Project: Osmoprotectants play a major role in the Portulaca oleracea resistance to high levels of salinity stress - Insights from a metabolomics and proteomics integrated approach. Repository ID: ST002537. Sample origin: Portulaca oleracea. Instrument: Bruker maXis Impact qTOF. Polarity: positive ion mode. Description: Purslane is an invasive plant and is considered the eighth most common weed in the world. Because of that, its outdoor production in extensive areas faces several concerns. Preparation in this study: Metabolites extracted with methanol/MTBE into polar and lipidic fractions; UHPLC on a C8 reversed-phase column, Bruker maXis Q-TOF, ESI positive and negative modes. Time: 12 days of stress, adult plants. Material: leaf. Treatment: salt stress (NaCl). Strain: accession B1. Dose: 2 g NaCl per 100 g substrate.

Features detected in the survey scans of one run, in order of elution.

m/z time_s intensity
964.423 150 1.2e3
417.372 150 1.1e3
308.303 150 1.1e3
769.497 150 1.1e3
1591.030 150 1.0e3
819.510 150 9.2e2
875.457 150 8.8e2
333.242 151 2.0e3
337.272 151 1.8e3
793.977 151 1.5e3
798.089 151 1.4e3
757.524 151 1.4e3
797.922 151 1.3e3
798.173 151 1.2e3
829.451 151 1.1e3
882.482 151 1.0e3
792.871 151 1.9e3
793.219 151 1.8e3
793.134 151 1.7e3
896.433 151 1.5e3
927.472 151 1.1e3
833.588 151 1.1e3
1343.908 151 9.8e2
427.357 152 2.1e3
797.244 152 1.5e3
897.439 152 1.4e3
428.361 152 1.1e3
806.576 152 1.0e3
480.406 152 9.7e2
798.827 152 1.0e3
1001.477 153 1.3e3
947.730 153 1.6e3
765.466 153 1.4e3
297.241 153 1.2e3
433.332 153 1.1e3
728.522 154 1.8e3
781.058 154 9.8e2
760.511 154 9.4e2
878.575 154 9.6e2
468.390 154 8.9e2
